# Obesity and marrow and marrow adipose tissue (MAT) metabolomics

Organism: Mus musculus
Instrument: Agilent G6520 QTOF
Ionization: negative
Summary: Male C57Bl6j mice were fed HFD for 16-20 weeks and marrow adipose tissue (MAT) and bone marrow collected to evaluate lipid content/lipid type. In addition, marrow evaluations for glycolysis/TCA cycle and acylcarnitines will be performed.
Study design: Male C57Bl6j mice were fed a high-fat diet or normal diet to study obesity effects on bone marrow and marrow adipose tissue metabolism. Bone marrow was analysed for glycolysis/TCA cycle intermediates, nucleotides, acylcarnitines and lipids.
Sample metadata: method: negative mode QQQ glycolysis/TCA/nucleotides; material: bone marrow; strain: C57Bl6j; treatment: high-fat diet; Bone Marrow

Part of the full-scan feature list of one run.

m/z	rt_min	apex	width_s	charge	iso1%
898.904	6.65	2.9e3	29	-	-
694.049	6.65	2.9e3	30	-	-
867.927	6.65	2.9e3	31	-	-
896.908	6.65	2.7e3	26	-	-
1113.301	6.65	2.7e3	21	-	-
926.885	6.65	2.6e3	28	-	-
955.866	6.65	2.5e3	24	-	-
250.836	6.65	2.5e3	54	-	-
1015.822	6.65	2.4e3	21	-	-
1043.803	6.65	2.2e3	27	-	-
1173.261	6.65	1.9e3	17	1	82
984.846	6.65	1.8e3	27	-	-
986.841	6.65	1.8e3	23	1	78
1041.805	6.65	1.6e3	31	-	-
1029.356	6.65	1.6e3	9	-	-
662.074	6.65	1.4e3	32	-	-
778.992	6.65	1.4e3	27	-	-
1163.716	6.65	1.4e3	25	-	-
900.901	6.65	1.3e3	30	-	-
839.946	6.66	3.5e3	19	1	77
957.864	6.66	2.2e3	23	1	61
720.035	6.66	1.7e3	35	-	-
1118.283	6.66	1.7e3	9	-	-
1011.831	6.66	1.3e3	31	-	-
361.839	6.66	1.2e3	8	-	-
146.065	6.66	1.2e3	23	-	-
1178.238	6.66	1.2e3	8	-	-
1149.261	6.66	1.2e3	6	-	-
954.871	6.68	2.2e3	23	-	-
1061.326	6.68	2.2e3	4	-	-
780.989	6.68	2.1e3	35	-	-
666.068	6.68	1.5e3	27	1	63
782.985	6.68	1.5e3	25	1	66
265.144	6.68	1.4e3	19	-	-
426.710	6.68	1.1e3	31	-	-
857.487	6.68	1.1e3	7	-	-
925.887	6.70	2.4e3	29	-	-
1042.804	6.70	2.0e3	25	-	-
1072.782	6.70	2.0e3	28	1	100
811.965	6.70	1.8e3	26	-	-
1040.809	6.70	1.6e3	24	-	-
1120.263	6.70	1.1e3	5	-	-
868.925	6.71	2.8e3	29	-	-
869.925	6.71	2.7e3	27	1	76
1044.803	6.71	2.2e3	25	1	73
1130.745	6.71	2.2e3	24	1	100
1160.718	6.71	2.0e3	27	1	87
899.903	6.71	1.9e3	30	-	-
1016.821	6.71	1.8e3	25	-	-
1012.829	6.71	1.8e3	32	-	-
1158.722	6.71	1.7e3	27	1	107
836.950	6.71	1.7e3	28	-	-
1103.758	6.71	1.7e3	31	-	-
1070.794	6.71	1.3e3	17	-	-
1099.764	6.71	1.3e3	40	-	-
837.949	6.73	2.4e3	33	-	-
214.045	6.73	1.9e3	7	-	-
983.847	6.73	1.6e3	32	-	-
953.869	6.73	1.6e3	24	-	-
923.890	6.73	1.3e3	29	-	-
1013.824	6.74	2.3e3	34	-	-
1101.764	6.74	2.2e3	28	-	-
1072.788	6.74	2.2e3	16	1	94
1189.698	6.74	2.0e3	16	1	97
985.844	6.74	1.9e3	23	-	-
929.880	6.74	1.8e3	24	-	-
265.148	6.74	1.6e3	13	-	-
1128.745	6.74	1.5e3	35	1	110
812.964	6.74	1.1e3	26	-	-
1135.883	6.74	1.1e3	25	-	-
1119.274	6.76	3.1e3	5	-	-
897.906	6.76	3.0e3	27	-	-
1014.824	6.76	2.6e3	23	-	-
956.865	6.76	2.2e3	25	-	-
763.541	6.76	1.7e3	18	-	-
1162.718	6.76	1.6e3	24	-	-
1187.701	6.76	1.5e3	35	1	105
129.038	6.76	1.4e3	83	-	-
1117.889	6.76	1.2e3	11	-	-
821.411	6.78	2.1e3	13	-	-
1002.287	6.78	1.9e3	8	-	-
1017.821	6.78	1.3e3	25	-	-
424.712	6.78	1.3e3	28	-	-
1100.765	6.79	1.8e3	24	-	-
1149.187	6.81	1.6e3	8	-	-
1192.691	6.81	1.5e3	38	-	-
958.869	6.81	1.4e3	13	-	-
588.578	6.81	1.3e3	13	-	-
1075.777	6.81	1.3e3	27	-	-
1175.200	6.83	2.0e3	8	-	-
1177.200	6.83	1.3e3	7	-	-
1188.703	6.84	1.5e3	15	-	-
448.670	6.86	4.2e3	79	-	-
850.389	6.88	4.7e3	73	-	-
544.271	6.88	2.4e3	43	-	-
802.414	6.88	2.3e3	75	-	-
879.369	6.88	2.0e3	25	-	-
976.293	6.88	1.9e3	75	-	-
848.392	6.88	1.5e3	74	-	-
132.921	6.88	1.5e3	82	-	-
